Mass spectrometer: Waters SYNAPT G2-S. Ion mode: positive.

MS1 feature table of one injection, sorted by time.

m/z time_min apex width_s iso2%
316.990 18.83 4.5e2 1 -
503.325 18.83 4.1e2 8 -
600.468 18.83 3.3e2 2 -
387.252 18.83 2.9e2 2 -
463.252 18.84 2.9e2 1 -
600.474 18.84 4.0e2 4 -
167.156 18.84 3.5e2 7 -
308.711 18.84 3.0e2 2 -
59.061 18.85 4.8e2 3 -
526.434 18.85 3.7e2 1 -
240.234 18.85 2.6e2 1 -
513.314 18.85 2.7e2 6 -
492.283 18.86 4.8e2 3 -
644.496 18.87 5.0e2 4 -
316.003 18.87 3.2e2 2 -
503.423 18.87 2.6e2 7 -
104.993 18.88 3.3e2 2 -
325.218 18.88 2.5e2 6 -
342.724 18.88 3.2e2 3 -
644.503 18.90 5.0e2 4 -
325.214 18.90 3.6e2 4 -
456.947 18.90 3.3e2 7 -
339.974 18.90 3.1e2 3 -
387.248 18.90 2.7e2 3 -
171.151 18.91 4.2e2 8 -
688.524 18.91 3.4e2 4 -
305.038 18.91 4.0e2 7 -
600.472 18.96 4.4e2 8 -
805.543 18.96 2.8e2 5 -
512.418 18.97 3.5e2 8 -
732.549 18.97 4.7e2 4 -
420.978 18.97 4.0e2 3 -
448.261 18.97 4.0e2 7 -
492.285 18.98 3.9e2 3 -
329.250 18.98 4.5e2 1 -
157.135 18.99 3.2e2 5 -
415.222 18.99 3.5e2 1 -
171.116 18.99 2.8e2 1 -
492.280 19.00 3.3e2 2 -
200.026 19.00 2.9e2 4 -
503.331 19.00 2.8e2 2 -
644.493 19.00 2.7e2 2 -
240.988 19.00 3.6e2 1 -
325.216 19.01 4.2e2 2 -
437.195 19.02 3.1e2 3 -
262.985 19.03 5.0e2 2 -
333.334 19.03 2.9e2 2 -
416.218 19.03 3.6e2 7 -
331.216 19.04 4.8e2 3 -
119.087 19.04 4.2e2 5 -
260.960 19.04 3.8e2 2 -
160.001 19.04 3.6e2 4 -
99.981 19.04 3.1e2 2 -
139.123 19.04 2.6e2 1 -
199.183 19.05 3.4e2 1 -
162.991 19.05 2.8e2 13 -
285.291 19.05 2.7e2 3 -
139.125 19.06 3.1e2 2 -
866.198 19.06 2.7e2 2 -
502.284 19.06 3.0e2 3 -
387.251 19.07 3.4e2 3 -
468.393 19.07 2.8e2 17 -
437.199 19.08 2.9e2 2 -
182.193 19.09 4.5e2 3 -
556.446 19.09 4.0e2 10 -
295.231 19.09 3.4e2 3 -
688.526 19.09 3.5e2 4 -
160.001 19.09 3.2e2 2 -
505.273 19.09 3.1e2 5 -
512.419 19.10 4.4e2 3 -
342.723 19.10 3.2e2 3 -
386.750 19.11 4.7e2 6 -
448.259 19.11 3.8e2 5 -
360.362 19.12 3.1e2 3 -
182.191 19.13 4.8e2 4 -
230.250 19.14 3.1e2 5 -
333.336 19.14 3.3e2 7 -
331.717 19.14 2.9e2 4 -
448.265 19.17 3.7e2 4 -
124.026 19.18 3.5e2 3 -
776.583 19.18 2.7e2 3 -
305.041 19.18 2.7e2 6 -
104.994 19.18 3.7e2 5 -
182.194 19.18 3.7e2 4 -
331.220 19.19 4.0e2 1 -
262.982 19.19 4.3e2 1 -
351.905 19.19 3.0e2 1 -
503.423 19.19 2.8e2 7 -
924.378 19.19 2.6e2 7 -
398.258 19.19 2.6e2 2 -
600.476 19.20 4.4e2 2 -
171.152 19.20 4.0e2 9 -
644.500 19.20 4.0e2 6 -
308.713 19.20 2.8e2 8 -
556.444 19.21 4.8e2 4 -
198.162 19.21 3.2e2 2 -
230.251 19.22 3.2e2 2 -
141.007 19.24 3.1e2 3 -
577.290 19.24 4.0e2 2 -
688.526 19.24 3.8e2 3 -
360.367 19.24 3.7e2 3 -
504.329 19.24 2.8e2 5 -
447.276 19.24 2.7e2 2 -
491.291 19.25 3.4e2 3 -
159.011 19.25 3.0e2 1 -
496.958 19.25 2.6e2 2 -
182.193 19.25 3.8e2 5 -
343.230 19.25 3.1e2 3 -
260.963 19.26 3.2e2 2 -
198.187 19.26 3.9e2 7 -
456.948 19.26 2.7e2 1 -
333.337 19.26 2.6e2 2 -
199.184 19.26 2.6e2 5 -
492.286 19.26 3.2e2 5 -
402.253 19.26 2.7e2 1 -
559.335 19.27 2.8e2 2 -
181.173 19.27 2.6e2 4 -
292.229 19.27 3.6e2 3 -
577.293 19.28 5.0e2 4 -
325.213 19.28 4.7e2 3 -
556.455 19.28 3.2e2 5 -
518.237 19.28 2.8e2 6 -
124.026 19.29 3.5e2 2 -
333.341 19.30 3.0e2 9 -
644.494 19.31 3.6e2 3 -
104.994 19.31 3.0e2 3 -
59.062 19.31 4.4e2 4 -
159.016 19.31 3.0e2 1 -
343.234 19.32 3.0e2 2 -
337.290 19.32 2.8e2 1 -
688.526 19.32 3.3e2 1 -
260.961 19.32 2.6e2 4 -
492.285 19.34 3.5e2 2 -
560.335 19.34 4.5e2 2 -
514.299 19.34 3.1e2 9 -
645.503 19.34 2.6e2 8 -
761.531 19.34 2.8e2 5 -
139.125 19.35 3.5e2 4 -
149.026 19.36 3.2e2 4 -
761.523 19.36 2.8e2 2 -
477.267 19.36 2.7e2 7 -
386.751 19.36 4.8e2 1 -
732.555 19.37 3.9e2 3 -
325.363 19.37 2.8e2 6 -
241.239 19.37 3.9e2 2 -
240.989 19.40 3.2e2 4 -
503.429 19.42 3.9e2 8 -
143.119 19.42 3.2e2 2 -
337.361 19.42 3.1e2 1 -
331.220 19.42 3.5e2 4 -
386.750 19.43 4.2e2 2 -
559.336 19.43 3.2e2 1 -
257.968 19.43 3.5e2 2 -
343.231 19.43 3.1e2 3 -
644.496 19.43 4.8e2 7 -
448.260 19.43 3.7e2 1 -
171.153 19.43 3.4e2 5 -
359.247 19.43 2.6e2 4 -
167.156 19.43 2.6e2 10 -
688.524 19.44 4.3e2 8 -
413.271 19.44 3.2e2 3 -
342.725 19.44 2.6e2 2 -
175.135 19.46 3.4e2 7 -
199.182 19.46 2.8e2 2 -
331.716 19.47 2.6e2 7 -
292.230 19.47 2.8e2 6 -
88.077 19.47 2.5e2 3 -
310.238 19.48 4.7e2 5 -
106.088 19.48 3.0e2 6 -
142.037 19.48 2.6e2 8 -
103.077 19.48 2.8e2 4 -
325.220 19.48 3.6e2 1 -
449.388 19.49 3.1e2 2 -
360.362 19.49 2.7e2 1 -
503.293 19.49 2.6e2 4 -
557.351 19.49 2.6e2 2 -
374.943 19.49 4.2e2 3 -
505.274 19.49 3.3e2 2 -
534.265 19.49 3.0e2 2 -
924.387 19.49 2.9e2 2 -
512.420 19.50 5.0e2 4 -
503.319 19.51 3.1e2 3 -
330.257 19.51 3.0e2 4 -
305.037 19.51 3.0e2 3 -
241.236 19.51 3.0e2 2 -
59.062 19.52 4.7e2 3 -
513.319 19.52 4.0e2 3 -
343.230 19.52 4.0e2 1 -
171.115 19.52 2.9e2 2 -
449.392 19.52 2.6e2 5 -
559.336 19.53 3.6e2 2 -
387.202 19.53 2.6e2 1 -
628.501 19.53 3.0e2 2 -
182.193 19.54 4.5e2 1 -
761.523 19.54 3.5e2 8 -
477.266 19.54 2.9e2 4 -
414.958 19.55 4.5e2 10 -
143.021 19.55 3.3e2 2 -
805.547 19.56 3.5e2 3 -
228.271 19.56 2.8e2 4 -
285.292 19.56 2.6e2 1 -
124.026 19.56 2.7e2 1 -
420.974 19.56 4.2e2 3 -
316.007 19.57 3.7e2 2 -
331.218 19.57 4.5e2 3 -
343.233 19.57 3.4e2 1 -
924.378 19.57 2.8e2 2 -
505.270 19.58 3.2e2 3 -
102.970 19.58 2.9e2 8 -
257.970 19.59 3.6e2 8 -
448.259 19.59 5.0e2 5 -
314.884 19.59 4.0e2 2 -
171.151 19.60 4.2e2 6 -
142.037 19.60 4.1e2 1 -
601.473 19.60 2.9e2 5 -
644.504 19.60 3.7e2 5 -
420.979 19.60 3.2e2 1 -
331.214 19.61 3.2e2 7 -
503.319 19.63 2.7e2 5 -
305.036 19.64 2.8e2 5 -
1030.353 19.65 3.0e2 5 -
492.285 19.66 3.7e2 3 -
448.265 19.66 2.9e2 3 -
331.719 19.68 3.4e2 4 -
228.273 19.68 2.9e2 2 -
262.984 19.68 4.7e2 5 -
424.367 19.68 2.6e2 2 -
325.360 19.68 2.6e2 5 -
129.104 19.69 3.6e2 1 -
446.266 19.69 2.8e2 3 -
308.711 19.69 2.5e2 7 -
950.302 19.69 2.7e2 3 -
468.388 19.69 3.0e2 2 -
337.361 19.69 2.9e2 1 -
331.220 19.70 3.5e2 2 -
99.980 19.70 3.6e2 7 -
761.521 19.70 3.4e2 4 -
325.222 19.70 2.6e2 2 -
139.125 19.71 4.2e2 4 -
325.217 19.71 3.9e2 5 -
124.026 19.71 3.5e2 4 -
468.395 19.71 4.6e2 2 -
504.330 19.72 4.1e2 1 -
342.725 19.72 3.8e2 2 -
279.095 19.72 3.4e2 8 -
805.553 19.72 3.2e2 3 -
503.430 19.72 3.9e2 4 -
228.270 19.72 3.7e2 3 -
414.962 19.72 3.6e2 2 -
365.229 19.72 2.5e2 2 -
512.421 19.73 4.1e2 5 -
198.163 19.73 2.8e2 1 -
199.182 19.73 3.6e2 2 -
584.478 19.73 2.8e2 2 -
477.269 19.73 2.8e2 7 -
413.270 19.73 2.7e2 2 -
160.001 19.74 3.1e2 2 -
503.332 19.75 3.4e2 2 -
260.960 19.75 3.2e2 2 -
257.970 19.75 3.0e2 5 -
557.450 19.75 3.0e2 2 -
352.240 19.75 2.6e2 2 -
503.434 19.77 3.2e2 1 -
159.011 19.77 4.2e2 1 -
761.529 19.77 3.2e2 5 -
305.038 19.77 2.7e2 2 -
331.217 19.78 5.0e2 6 -
420.974 19.78 3.9e2 9 -
505.272 19.78 3.9e2 2 -
761.518 19.78 3.7e2 4 -
866.207 19.78 2.6e2 1 -
143.020 19.78 2.6e2 1 -
644.505 19.78 3.3e2 7 -
102.970 19.78 3.2e2 5 -
167.156 19.79 2.7e2 3 -
330.259 19.79 2.8e2 3 -
1030.359 19.80 4.4e2 7 -
762.527 19.80 4.3e2 2 -
950.294 19.80 3.4e2 11 -
157.136 19.80 2.6e2 5 -
288.256 19.80 2.6e2 3 -
448.267 19.80 3.7e2 3 -
600.475 19.80 3.1e2 8 -
192.162 19.80 2.7e2 4 -
559.334 19.81 3.9e2 2 -
228.271 19.82 3.4e2 6 -
456.374 19.82 2.7e2 1 -
325.217 19.83 4.1e2 6 -
129.104 19.83 3.9e2 6 -
262.986 19.83 3.2e2 5 -
335.344 19.87 3.0e2 4 -
369.246 19.87 2.6e2 3 -
314.883 19.88 4.6e2 1 -
240.989 19.88 4.1e2 4 -
342.725 19.88 2.5e2 6 -
257.970 19.89 3.0e2 3 -
514.303 19.89 3.5e2 5 -
343.235 19.89 3.5e2 2 -
325.220 19.89 3.3e2 3 -
343.228 19.90 2.6e2 2 -
505.272 19.90 3.4e2 6 -
447.276 19.90 3.0e2 2 -
534.258 19.91 2.8e2 3 -
330.256 19.92 3.0e2 4 -
805.549 19.92 3.3e2 5 -
302.293 19.92 2.7e2 2 -
614.490 19.92 2.6e2 6 -
308.713 19.92 2.7e2 1 -
299.346 19.93 2.7e2 1 -
388.182 19.93 2.7e2 3 -
371.325 19.93 3.4e2 1 -
262.984 19.94 3.9e2 8 -
292.142 19.94 3.1e2 3 -
228.272 19.94 2.6e2 3 -
142.037 19.94 2.6e2 2 -
316.990 19.94 2.7e2 3 -
244.232 19.95 3.3e2 1 -
331.717 19.95 3.1e2 2 -
456.946 19.95 2.7e2 1 -
644.501 19.95 2.7e2 2 -
199.181 19.95 2.6e2 4 -
314.884 19.96 3.7e2 2 -
391.343 19.96 2.9e2 1 -
228.270 19.96 2.7e2 4 -
129.104 19.97 4.7e2 6 -
181.172 19.97 3.6e2 2 -
461.281 19.97 3.0e2 3 -
805.552 19.97 2.8e2 2 -
299.344 19.97 3.1e2 5 -
266.211 19.97 2.9e2 6 -
149.062 19.99 3.6e2 4 -
102.970 20.00 3.2e2 3 -
157.977 20.00 3.0e2 2 -
99.981 20.00 3.0e2 3 -
505.274 20.00 4.7e2 4 -
269.269 20.00 4.6e2 4 -
393.312 20.03 4.1e2 4 -
343.232 20.03 3.5e2 3 -
496.427 20.04 2.6e2 2 -
386.752 20.04 4.0e2 2 -
182.192 20.05 3.3e2 2 -
192.161 20.05 2.7e2 1 -
398.260 20.05 2.6e2 2 -
505.269 20.05 2.6e2 5 -
337.360 20.05 2.5e2 5 -
503.290 20.06 2.9e2 5 -
330.257 20.06 3.1e2 8 -
492.284 20.07 4.1e2 5 -
337.290 20.07 2.8e2 4 -
461.280 20.11 3.2e2 7 -
387.325 20.11 4.5e2 2 -
299.346 20.11 3.4e2 4 -
143.021 20.11 3.3e2 3 -
228.272 20.11 2.7e2 4 -
559.329 20.12 2.6e2 5 -
503.428 20.12 4.2e2 10 -
167.157 20.12 3.8e2 2 -
534.261 20.12 2.7e2 3 -
343.227 20.13 4.2e2 2 -
1030.359 20.13 4.9e2 8 -
171.151 20.13 3.9e2 10 -
337.288 20.13 3.5e2 3 -
260.959 20.13 2.6e2 3 -
335.345 20.14 2.8e2 8 -
732.555 20.14 2.6e2 1 -
514.300 20.15 3.3e2 2 -
505.272 20.15 3.8e2 2 -
342.725 20.15 3.8e2 2 -
950.294 20.16 3.6e2 2 -
343.231 20.16 3.5e2 2 -
388.181 20.16 3.1e2 3 -
99.980 20.16 2.9e2 2 -
325.213 20.18 3.0e2 2 -
314.884 20.19 4.6e2 3 -
129.103 20.19 4.4e2 1 -
139.125 20.19 3.9e2 2 -
299.346 20.19 3.8e2 2 -
503.316 20.19 2.7e2 3 -
257.971 20.19 2.6e2 5 -
157.136 20.19 2.6e2 3 -
431.315 20.20 2.6e2 3 -
512.420 20.20 3.0e2 1 -
324.211 20.20 2.9e2 2 -
420.976 20.20 2.9e2 8 -
413.270 20.20 3.2e2 6 -
761.524 20.21 4.1e2 2 -
325.218 20.21 4.1e2 2 -
305.040 20.21 3.3e2 4 -
142.037 20.21 2.6e2 2 -
805.537 20.21 2.5e2 1 -
448.257 20.21 4.2e2 3 -
560.338 20.22 2.6e2 12 -
279.095 20.23 2.6e2 6 -
504.328 20.24 3.7e2 2 -
199.184 20.24 3.0e2 3 -
356.357 20.24 2.8e2 3 -
198.162 20.24 2.7e2 4 -
160.003 20.25 2.9e2 4 -
1030.353 20.26 3.0e2 3 -
461.279 20.27 2.6e2 7 -
